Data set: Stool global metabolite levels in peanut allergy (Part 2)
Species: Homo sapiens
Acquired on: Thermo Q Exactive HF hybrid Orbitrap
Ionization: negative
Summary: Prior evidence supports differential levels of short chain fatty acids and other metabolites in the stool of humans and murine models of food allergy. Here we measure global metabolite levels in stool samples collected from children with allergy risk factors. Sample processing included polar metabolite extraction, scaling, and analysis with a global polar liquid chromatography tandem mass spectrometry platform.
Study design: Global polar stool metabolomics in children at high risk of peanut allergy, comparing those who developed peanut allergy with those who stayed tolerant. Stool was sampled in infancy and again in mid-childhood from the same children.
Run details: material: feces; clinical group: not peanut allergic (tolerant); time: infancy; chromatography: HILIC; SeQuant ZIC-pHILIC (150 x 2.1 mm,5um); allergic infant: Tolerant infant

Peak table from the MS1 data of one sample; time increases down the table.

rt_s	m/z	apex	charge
1605	96.9872	3.9e4	-
1606	89.0386	8.1e4	-
1606	111.0191	3.4e4	-
1609	129.0549	4.4e4	-
1610	120.9715	3.8e4	-
1610	101.9798	3.5e4	-
1612	128.0346	3.4e4	-
1613	394.8506	1.1e5	1
1613	447.8327	3.7e4	-
1614	115.0392	3.7e4	-
1615	361.8646	4.7e4	-
1618	89.0385	7.4e4	-
1618	414.8467	3.6e4	-
1619	117.0185	4.3e4	-
1621	89.0084	7.3e4	-
1621	94.9631	4.0e4	-
1622	116.0708	8.0e4	-
1622	91.0388	7.8e4	-
1623	288.8866	1.1e5	-
1623	95.9791	7.6e4	-
1623	308.8827	7.3e4	-
1623	235.9041	6.2e4	-
1623	93.0178	5.3e4	-
1625	255.9005	6.9e4	-
1625	89.0382	6.4e4	-
1625	341.8683	5.8e4	-
1625	120.9715	3.5e4	-
1626	101.0232	4.4e4	-
1631	117.0185	4.6e4	-
1634	92.0205	8.4e4	-
1634	94.9632	3.9e4	-
1636	87.0077	5.2e4	-
1636	101.0234	4.3e4	-
1636	310.8776	3.9e4	-
1638	244.9053	6.3e4	-
1639	101.0598	9.7e4	-
1639	88.0393	5.2e4	-
1642	204.9127	2.0e5	-
1642	326.8513	3.7e4	-
1643	90.0267	1.4e5	-
1643	89.0080	8.2e4	-
1643	238.8886	6.3e4	-
1643	260.8795	5.2e4	-
1644	94.9627	4.0e4	-
1644	174.9853	3.7e4	-
1644	342.8249	3.6e4	-
1646	116.9354	5.5e4	-
1648	91.0389	9.1e4	-
1648	89.0381	7.2e4	-
1648	162.9392	5.7e4	-
1648	95.9791	5.5e4	-
1648	129.0550	5.5e4	-
1648	128.0346	3.9e4	-
1649	165.0401	4.0e4	-
1650	89.0084	7.4e4	-
1650	97.9827	5.3e4	-
1650	93.0178	4.7e4	-
1650	96.9763	4.4e4	-
1650	92.0334	3.7e4	-
1651	74.9666	5.8e4	-
1653	161.9439	5.7e4	-
1653	117.9538	4.2e4	-
1653	159.9647	3.6e4	-
1654	89.0081	8.8e4	-
1654	160.9846	8.5e4	-
1654	116.9808	8.5e4	-
1654	117.9620	5.9e4	-
1654	117.9535	4.4e4	-
1654	98.0237	3.8e4	-
1656	90.0267	1.2e5	-
1656	120.9715	4.3e4	-
1656	91.0052	3.8e4	-
1657	97.9827	1.0e5	-
1657	94.9629	4.5e4	-
1657	95.9676	4.2e4	-
1657	105.9350	3.5e4	-
1659	101.0235	4.2e4	-
1659	111.0190	3.7e4	-
1659	536.7301	3.6e4	-
1660	420.7996	9.3e4	-
1660	116.0708	8.7e4	-
1660	244.9314	8.0e4	-
1660	140.0039	5.8e4	-
1660	129.0550	5.2e4	-
1660	140.9389	4.2e4	-
1660	133.0862	3.6e4	-
1660	151.0393	3.4e4	-
1661	254.8627	2.4e5	-
1661	182.9098	1.1e5	-
1661	382.8436	8.7e4	-
1661	161.9441	6.9e4	-
1661	184.9288	6.4e4	-
1661	159.9647	5.8e4	-
1661	183.9647	4.2e4	-
1661	172.9253	4.2e4	-
1661	284.8854	3.6e4	-
1661	156.9513	3.5e4	-
1662	292.8275	2.1e5	-
1662	374.7729	1.1e5	-
1662	89.0084	8.0e4	-
1662	139.9452	5.7e4	-
1662	92.0207	5.2e4	-
1662	174.9854	4.4e4	-
1662	95.9679	4.0e4	-
1663	398.8176	2.8e5	-
1663	141.9729	2.7e5	-
1663	436.7735	2.2e5	-
1663	360.8618	1.9e5	1
1663	254.8714	1.4e5	-
1663	358.7992	9.5e4	-
1663	89.0387	8.8e4	-
1663	400.8154	8.2e4	-
1663	536.7310	6.7e4	-
1663	294.8255	6.2e4	-
1663	91.0366	3.9e4	-
1663	474.7296	3.5e4	-
1665	320.8433	2.4e5	-
1665	177.9308	2.1e5	-
1665	242.8947	1.9e5	-
1665	276.8534	1.8e5	-
1665	282.8875	1.4e5	-
1665	100.9636	1.1e5	-
1665	74.9666	8.7e4	-
1665	438.7714	8.3e4	-
1665	498.7741	7.6e4	-
1665	322.8412	5.0e4	-
1665	376.7712	4.6e4	-
1665	430.7395	4.2e4	-
1665	360.7971	3.5e4	-
1666	119.0008	1.5e5	-
1666	93.0179	4.7e4	-
1666	278.8515	4.5e4	-
1666	194.9487	4.2e4	-
1666	128.0346	4.1e4	-
1666	115.0392	3.9e4	-
1666	240.8573	3.7e4	-
1666	156.9387	3.5e4	-
1667	160.9117	1.7e5	-
1667	116.9809	1.5e5	-
1667	160.9847	1.5e5	-
1667	89.0382	7.8e4	-
1667	139.9445	6.8e4	-
1667	198.8536	5.5e4	-
1667	140.0039	5.3e4	-
1667	161.9567	5.0e4	-
1667	256.8695	3.7e4	-
1668	144.9537	1.6e5	-
1668	218.9136	5.8e4	-
1670	200.9413	2.0e5	-
1670	116.9813	1.7e5	-
1670	160.9857	1.7e5	-
1670	160.9128	1.2e5	-
1670	101.0598	1.0e5	-
1670	140.9781	9.2e4	-
1670	116.0708	7.3e4	-
1670	117.9539	5.3e4	-
1670	123.9798	4.9e4	-
1670	117.0184	4.7e4	-
1670	115.9747	4.2e4	-
1670	174.9144	3.6e4	-
1670	92.0244	3.6e4	-
1670	111.0191	3.6e4	-
1671	130.0865	1.1e5	-
1671	74.9667	7.8e4	-
1671	117.9621	6.2e4	-
1671	88.0393	5.9e4	-
1671	140.0047	5.9e4	-
1671	216.9063	5.9e4	-
1671	520.7562	3.8e4	-
1672	116.9352	1.5e5	-
1672	91.0388	6.3e4	-
1673	157.1228	1.7e5	1
1673	165.0401	5.2e4	-
1673	129.0912	5.1e4	-
1675	128.0345	3.8e4	-
1675	161.9568	3.5e4	-
1676	101.0234	4.4e4	-
1677	140.9782	5.0e4	-
1677	94.9627	3.8e4	-
1677	105.9349	3.6e4	-
1678	89.0080	8.8e4	-
1678	80.0106	4.8e4	-
1678	91.0052	4.0e4	-
1678	159.9649	3.5e4	-
1680	116.9819	7.1e4	-
1682	160.9122	8.5e4	-
1682	129.0549	5.6e4	-
1682	120.9714	3.9e4	-
1682	117.0185	3.9e4	-
1684	101.0598	1.1e5	-
1684	117.9540	3.6e4	-
1685	130.0866	9.2e4	1
1685	92.0334	4.7e4	-
1686	116.9358	6.2e4	-
1687	116.0708	7.9e4	-
1689	162.9394	5.3e4	-
1690	121.0286	1.4e5	1
1694	91.0389	7.3e4	-
1695	92.0334	4.4e4	-
1695	129.0550	4.2e4	-
